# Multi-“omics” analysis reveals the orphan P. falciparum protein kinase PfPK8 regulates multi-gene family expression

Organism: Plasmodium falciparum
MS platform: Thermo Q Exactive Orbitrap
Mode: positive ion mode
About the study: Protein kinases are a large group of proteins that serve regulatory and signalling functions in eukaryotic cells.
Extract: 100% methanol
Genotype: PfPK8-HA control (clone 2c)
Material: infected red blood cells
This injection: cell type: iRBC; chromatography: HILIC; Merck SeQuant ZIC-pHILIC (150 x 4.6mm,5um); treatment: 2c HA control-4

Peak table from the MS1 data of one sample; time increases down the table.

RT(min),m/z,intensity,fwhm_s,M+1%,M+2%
7.53,88.076,1.1e5,6,-,-
7.55,213.112,1.1e5,16,-,-
7.56,144.982,1.1e6,130,-,-
7.56,841.715,7.3e5,43,60,-
7.56,818.715,3.6e5,56,-,-
7.56,87.400,1.1e5,5,-,-
7.56,335.189,1.1e5,9,-,-
7.56,103.955,1.1e5,11,-,-
7.58,144.138,4.4e5,76,-,-
7.58,192.138,3.1e5,46,-,-
7.58,90.745,2.7e5,35,-,-
7.58,204.123,2.2e5,30,-,-
7.58,232.154,2.0e5,22,-,-
7.58,158.154,1.6e5,10,-,-
7.58,813.845,1.5e5,5,-,-
7.58,90.185,1.3e5,12,-,-
7.58,803.692,1.3e5,19,-,-
7.60,188.128,2.2e5,15,-,-
7.60,835.667,1.4e5,17,-,-
7.60,185.117,1.3e5,5,-,-
7.61,146.980,4.8e5,81,-,-
7.61,288.181,1.3e5,12,-,-
7.63,304.175,2.2e5,17,-,-
7.63,101.071,1.5e5,21,-,-
7.64,90.633,5.6e5,38,-,-
7.64,843.730,5.3e5,53,-,-
7.64,839.700,3.5e5,32,52,-
7.64,87.624,2.8e5,10,-,-
7.64,248.149,2.3e5,52,-,-
7.64,87.735,1.6e5,7,-,-
7.64,90.185,1.5e5,9,-,-
7.64,156.175,1.4e5,8,-,-
7.64,301.249,1.3e5,15,-,-
7.66,801.684,1.1e6,26,47,-
7.66,90.409,9.4e5,33,-,-
7.66,759.637,8.1e5,15,38,17
7.66,799.669,7.6e5,19,55,-
7.66,90.521,4.8e5,27,-,-
7.66,827.700,4.6e5,20,46,-
7.66,334.186,3.5e5,28,-,-
7.66,829.716,3.4e5,37,-,-
7.66,378.212,3.3e5,73,-,-
7.66,437.410,2.7e5,15,23,-
7.66,87.518,2.5e5,15,-,-
7.66,336.202,2.3e5,25,-,-
7.66,251.164,2.3e5,6,-,-
7.66,773.652,2.3e5,17,37,-
7.66,235.913,2.2e5,16,-,-
7.66,115.075,2.1e5,6,-,-
7.66,157.086,2.1e5,8,-,-
7.66,90.406,2.0e5,15,-,-
7.66,260.149,1.9e5,21,-,-
7.66,719.600,1.8e5,7,-,-
7.66,393.311,1.8e5,9,-,-
7.66,278.160,1.8e5,19,-,-
7.66,139.075,1.7e5,19,-,-
7.66,177.055,1.6e5,13,-,-
7.66,310.244,1.6e5,6,-,-
7.66,619.479,1.5e5,9,-,-
7.66,419.316,1.5e5,5,-,-
7.66,141.091,1.4e5,17,-,-
7.66,246.170,1.4e5,15,-,-
7.66,220.118,1.3e5,18,-,-
7.66,90.518,1.3e5,13,-,-
7.66,323.233,1.3e5,13,-,-
7.66,627.433,1.2e5,11,-,-
7.66,213.149,1.2e5,8,-,-
7.66,87.400,1.1e5,8,-,-
7.66,187.096,1.1e5,16,-,-
7.67,195.065,5.3e5,15,-,-
7.67,234.134,3.2e5,37,-,-
7.67,171.102,2.9e5,39,-,-
7.67,290.160,2.8e5,22,-,-
7.67,362.217,2.4e5,25,-,-
7.67,320.207,1.5e5,12,-,-
7.67,229.191,1.5e5,7,-,-
7.67,199.097,1.2e5,8,-,-
7.67,158.096,1.1e5,7,-,-
7.67,322.186,1.1e5,19,-,-
7.69,169.086,5.6e5,59,-,-
7.69,129.102,3.4e5,11,-,-
7.69,130.966,3.3e5,7,-,-
7.69,217.107,2.8e5,40,-,-
7.69,239.149,2.5e5,9,-,-
7.69,809.653,2.4e5,18,-,-
7.69,262.165,2.4e5,60,-,-
7.69,114.091,2.3e5,8,-,-
7.69,173.117,2.3e5,7,-,-
7.69,233.915,2.1e5,20,-,-
7.69,256.176,1.8e5,14,-,-
7.69,831.698,1.7e5,10,-,-
7.69,175.096,1.4e5,6,-,-
7.69,715.573,1.4e5,10,-,-
7.69,196.133,1.3e5,6,-,-
7.69,192.123,1.2e5,3,-,-
7.69,797.654,1.2e5,10,-,-
7.69,294.207,1.1e5,14,-,-
7.69,109.101,1.1e5,6,-,-
7.71,757.621,3.9e5,10,-,-
7.71,703.443,2.8e5,7,-,-
7.71,230.175,2.7e5,8,-,-
7.71,328.260,2.1e5,9,-,-
7.71,123.080,2.1e5,18,-,-
7.71,175.892,1.8e5,5,-,-
7.71,256.164,1.8e5,6,-,-
7.71,276.144,1.7e5,13,-,-
7.71,184.075,1.7e5,8,-,-
7.71,211.133,1.7e5,7,-,-
7.71,745.620,1.7e5,11,-,-
7.71,348.202,1.6e5,18,-,-
7.71,292.175,1.6e5,16,-,-
7.71,184.066,1.6e5,10,-,-
7.71,392.228,1.5e5,7,-,-
7.71,150.027,1.5e5,8,-,-
7.71,313.176,1.3e5,6,-,-
7.71,332.207,1.3e5,3,-,-
7.72,207.124,2.0e5,19,-,-
7.72,201.160,1.9e5,9,-,-
7.72,111.080,1.2e5,7,-,-
7.72,403.271,1.2e5,20,-,-
7.74,717.590,1.0e6,10,39,-
7.74,195.123,8.3e5,9,-,-
7.74,218.139,6.5e5,9,-,-
7.74,226.144,3.6e5,13,-,-
7.74,250.118,3.4e5,40,-,-
7.74,221.175,3.4e5,5,-,-
7.74,274.165,3.3e5,16,-,-
7.74,320.170,2.1e5,9,-,-
7.74,276.181,2.1e5,10,-,-
7.74,265.180,1.6e5,11,-,-
7.75,198.149,9.9e5,11,-,-
7.75,138.091,9.0e5,6,-,-
7.75,195.149,9.0e5,6,-,-
7.75,230.140,8.7e5,18,-,-
7.75,300.290,8.1e5,5,-,-
7.75,428.373,5.5e5,4,-,-
7.75,213.160,5.1e5,7,-,-
7.75,189.113,4.9e5,7,-,-
7.75,389.291,4.4e5,5,-,-
7.75,313.249,3.6e5,35,-,-
7.75,151.032,3.0e5,5,-,-
7.75,426.357,2.7e5,3,-,-
7.75,115.087,2.7e5,4,-,-
7.75,862.625,2.5e5,6,-,-
7.75,96.811,2.4e5,4,-,-
7.75,282.279,2.3e5,3,-,-
7.77,369.237,6.3e5,6,-,-
7.77,428.312,5.0e5,4,-,-
7.77,202.144,4.9e5,7,-,-
7.77,690.659,4.6e5,5,-,-
7.78,168.123,1.0e6,5,-,-
7.78,601.334,9.8e5,6,-,-
7.78,508.376,7.4e5,5,-,-
7.78,422.410,7.2e5,3,-,-
7.78,357.239,6.9e5,7,-,-
7.78,314.243,6.7e5,6,-,-
7.78,510.391,6.5e5,5,-,-
7.78,396.395,6.1e5,5,-,-
7.78,423.431,6.0e5,4,-,-
7.78,473.334,6.0e5,5,-,-
7.78,525.880,5.6e5,6,-,-
7.78,583.322,3.9e5,6,-,-
7.78,257.150,2.0e5,8,-,-
7.80,711.501,1.1e6,4,-,-
7.80,467.325,1.1e6,5,-,-
7.80,667.513,9.4e5,5,-,-
7.80,457.339,8.4e5,6,-,-
7.80,270.315,8.1e5,6,-,-
7.80,326.378,8.0e5,7,-,-
7.80,169.876,7.6e5,5,-,-
7.80,447.837,7.6e5,3,-,-
7.80,439.327,7.6e5,7,-,-
7.80,461.831,3.3e5,5,-,-
7.80,100.110,3.3e5,5,-,-
7.80,526.314,3.2e5,7,-,-
7.80,315.228,3.2e5,7,-,-
7.80,343.223,3.1e5,7,-,-
7.82,456.245,1.0e6,6,-,-
7.82,677.496,9.6e5,6,-,-
7.82,214.253,9.5e5,7,-,-
7.82,227.677,7.6e5,7,-,-
7.82,393.223,7.6e5,4,-,-
7.82,100.112,4.4e5,5,-,-
7.82,471.320,4.3e5,7,-,-
7.82,324.228,4.3e5,6,-,-
7.82,137.344,4.2e5,4,-,-
7.82,527.251,3.9e5,6,-,-
7.82,211.144,2.7e5,9,-,-
7.82,225.160,2.4e5,7,-,-
7.83,566.428,9.8e5,6,-,-
7.83,442.266,8.1e5,7,-,-
7.83,271.074,7.2e5,6,-,-
7.83,258.181,5.8e5,5,-,-
7.83,360.362,5.6e5,6,-,-
7.83,343.305,5.2e5,6,-,-
7.85,124.039,1.0e6,8,-,-
7.85,413.793,9.4e5,6,-,-
7.85,334.259,8.5e5,8,-,-
7.85,351.249,7.5e5,4,-,-
7.85,347.249,6.3e5,4,-,-
7.85,330.336,6.3e5,7,-,-
7.85,298.310,6.1e5,6,-,-
7.85,85.064,6.1e5,6,-,-
7.85,307.213,6.0e5,4,-,-
7.85,465.345,5.3e5,6,-,-
7.85,325.358,4.9e5,5,-,-
7.85,297.156,4.7e5,5,-,-
7.85,124.097,3.1e5,4,-,-
7.85,226.180,3.1e5,10,-,-
7.85,213.178,3.0e5,6,-,-
7.85,358.234,2.4e5,58,-,-
7.86,790.627,8.5e5,34,-,-
7.86,817.707,6.8e5,14,-,-
7.86,787.602,5.6e5,23,-,-
7.86,774.599,4.4e5,22,40,-
7.86,256.639,4.3e5,5,-,-
7.86,204.123,3.1e5,7,-,-
7.86,143.070,2.2e5,4,-,-
7.88,732.553,4.5e5,15,-,-
7.88,735.572,3.8e5,22,-,-
7.88,744.553,3.5e5,41,-,-
7.88,801.683,3.3e5,7,-,-
7.88,1006.351,2.4e5,3,-,-
7.88,419.211,2.1e5,16,-,-
7.88,1134.784,2.1e5,5,-,-
7.88,962.573,1.8e5,6,-,-
7.89,669.437,9.1e5,7,62,-
7.89,340.315,6.4e5,5,-,-
7.89,763.603,5.7e5,30,-,-
7.89,784.584,4.3e5,21,-,-
7.89,340.718,4.1e5,9,-,-
7.89,640.587,4.0e5,40,-,-
7.89,841.718,3.3e5,6,59,-
7.89,843.729,2.9e5,15,76,-
7.89,874.785,2.9e5,43,-,-
7.89,234.134,2.8e5,63,-,-
7.89,656.429,2.8e5,3,-,-
7.89,872.769,2.8e5,38,46,-
7.89,812.671,2.7e5,8,-,-
7.89,748.580,2.6e5,39,-,-
7.89,302.565,2.4e5,11,-,-
7.89,90.409,2.0e5,7,-,-
7.89,241.155,1.9e5,7,-,-
7.89,318.191,1.8e5,65,-,-
7.89,789.679,1.8e5,8,-,-
7.89,87.624,1.8e5,5,-,-
7.89,472.241,1.7e5,7,-,-
7.89,668.429,1.6e5,3,-,-
7.89,759.635,1.5e5,10,-,-
7.91,848.768,1.9e5,34,-,-
7.91,489.271,1.3e5,5,-,-
7.91,86.096,1.2e5,5,-,-
7.91,340.355,1.2e5,5,-,-
7.92,758.568,6.0e5,30,53,-
7.92,638.572,3.6e5,45,-,-
7.92,791.632,3.0e5,41,-,-
7.92,299.081,2.5e5,10,-,-
7.92,336.201,1.4e5,12,-,-
7.92,829.715,1.3e5,6,-,-
7.94,147.076,7.8e5,14,-,-
7.94,101.071,4.9e5,19,-,-
7.94,898.784,2.1e5,42,-,-
7.94,810.597,1.6e5,43,-,-
7.94,776.613,1.5e5,23,-,-
7.94,87.624,1.4e5,9,-,-
7.94,766.539,1.1e5,9,-,-
7.96,156.175,1.5e5,15,-,-
7.96,218.139,1.3e5,12,-,-
7.97,745.557,1.7e5,32,-,-
7.97,756.552,1.5e5,11,-,-
7.97,244.202,1.4e5,10,-,-
7.99,314.280,6.2e5,62,-,-
7.99,279.134,2.1e5,18,-,-
7.99,311.143,1.8e5,23,-,-
7.99,733.556,1.8e5,23,-,-
7.99,163.075,1.4e5,9,-,-
7.99,276.144,1.3e5,9,-,-
7.99,195.065,1.2e5,9,-,-
7.99,736.576,1.1e5,5,-,-
8.01,785.587,1.9e5,31,-,-
8.01,690.345,1.5e5,22,-,-
8.01,899.789,1.4e5,12,-,-
8.02,791.561,1.7e5,18,-,-
8.02,875.788,1.7e5,50,-,-
8.02,538.251,1.4e5,18,-,-
8.02,187.096,1.1e5,7,-,-
8.04,269.161,1.1e6,34,15,-
8.04,612.556,4.2e5,45,-,-
8.04,171.102,2.7e5,62,-,-
8.04,902.815,1.9e5,45,-,-
8.04,183.102,1.5e5,17,-,-
8.04,764.605,1.4e5,9,-,-
8.04,641.591,1.4e5,25,-,-
8.04,97.065,1.4e5,14,-,-
8.04,212.952,1.2e5,9,-,-
8.04,837.681,1.2e5,17,-,-
8.06,310.140,1.0e6,32,-,-
8.06,113.060,1.7e5,5,-,-
8.06,187.126,1.6e5,21,-,-
8.06,901.802,1.1e5,43,-,-
8.07,141.091,1.4e5,24,-,-
8.07,263.096,1.3e5,9,-,-
8.09,177.091,1.9e5,66,-,-
8.09,348.096,1.5e5,22,-,-
8.09,692.522,1.5e5,51,-,-
8.09,849.772,1.1e5,14,-,-
8.10,768.553,2.0e5,39,-,-
8.10,740.521,1.2e5,28,-,-
8.12,782.568,2.0e5,41,-,-
8.12,220.137,1.6e5,19,-,-
8.14,720.551,2.2e5,50,-,-
8.15,171.113,7.3e5,94,-,-
8.15,531.255,5.0e5,26,34,-
8.15,876.800,3.1e5,54,-,-
8.15,404.201,1.8e5,24,-,-
8.15,636.556,1.7e5,43,-,-
8.15,100.112,1.7e5,23,-,-
8.15,575.246,1.3e5,21,-,-
8.15,870.753,1.1e5,5,-,-
8.17,169.086,4.0e5,78,-,-
8.17,262.118,2.0e5,30,-,-
8.17,808.584,1.2e5,17,-,-
8.19,146.081,5.7e5,74,-,-
8.19,134.027,3.6e5,29,-,-
8.19,132.965,1.3e5,16,-,-
8.20,667.340,1.7e5,26,-,-
8.20,340.203,1.3e5,7,-,-
8.22,639.575,1.4e5,30,-,-
8.24,148.043,1.7e5,23,-,-
8.24,233.915,1.7e5,18,-,-
8.24,302.565,1.5e5,17,-,-
8.24,227.128,1.5e5,25,-,-
8.24,157.086,1.5e5,29,-,-
8.24,113.060,1.4e5,12,-,-
8.25,403.197,6.7e5,34,-,-
8.25,340.216,5.4e5,4,41,-
8.25,166.050,4.2e5,59,-,-
8.25,332.121,2.9e5,24,-,-
8.25,340.315,2.7e5,8,-,-
8.25,115.075,2.1e5,24,-,-
8.25,123.080,2.0e5,50,-,-
8.25,900.799,1.9e5,43,-,-
8.25,152.071,1.4e5,10,-,-
8.25,300.278,1.3e5,53,-,-
8.25,400.198,1.2e5,30,-,-
8.25,320.207,1.1e5,13,-,-
8.27,300.706,1.3e5,10,-,-
8.29,234.077,2.3e5,45,-,-
8.30,146.980,4.6e5,90,-,-
8.30,138.091,1.1e5,31,-,-
8.33,349.265,1.3e5,18,-,-
8.35,340.304,4.2e5,6,47,-
8.35,251.070,2.5e5,38,-,-
8.35,439.180,2.4e5,40,-,-
8.35,148.097,2.2e5,11,-,-
8.35,453.411,1.8e5,20,-,-
8.35,850.783,1.7e5,42,-,-
8.35,235.913,1.2e5,17,-,-
8.35,835.666,1.1e5,12,-,-
8.37,213.160,1.5e5,40,-,-
8.37,808.585,1.3e5,8,-,-
8.38,250.051,1.1e5,30,-,-
8.40,200.097,1.1e5,14,-,-
8.43,340.327,1.3e5,25,-,-
8.45,315.284,1.2e5,8,-,-
8.46,340.225,3.0e5,19,-,-
8.46,133.086,1.7e5,51,-,-
8.46,153.091,1.6e5,11,-,-
8.46,114.091,1.5e5,53,-,-
8.46,600.405,1.5e5,21,-,-
8.46,246.133,1.4e5,61,-,-
8.46,196.133,1.4e5,6,-,-
8.46,162.076,1.4e5,8,-,-
8.46,143.070,1.4e5,20,-,-
8.48,790.557,2.8e5,59,-,-
8.48,220.118,2.3e5,39,-,-
8.48,235.173,2.2e5,8,-,-
8.48,340.315,2.0e5,11,-,-
8.48,100.112,1.4e5,16,-,-
8.48,241.155,1.3e5,9,-,-
8.48,136.021,1.1e5,16,-,-
8.50,418.201,6.3e5,75,-,-
8.50,340.203,2.9e5,5,38,-
8.50,238.115,1.3e5,8,-,-
8.50,227.199,1.2e5,13,-,-
8.53,239.080,1.9e5,8,-,-
8.55,340.192,1.5e5,32,-,-
8.56,882.605,1.3e5,44,-,-
8.59,285.335,1.5e5,22,-,-
8.61,457.233,2.0e5,26,-,-
8.63,348.774,1.1e5,5,-,-
8.64,283.070,2.9e5,25,-,-
8.64,196.105,1.3e5,6,-,-
8.66,216.179,1.3e5,18,-,-
8.68,340.216,6.6e5,16,40,-
8.68,300.203,3.9e5,17,-,-
8.68,526.874,2.4e5,21,-,-
8.68,200.098,1.4e5,5,-,-
8.68,186.136,1.2e5,10,-,-
8.69,284.331,5.7e5,52,-,-
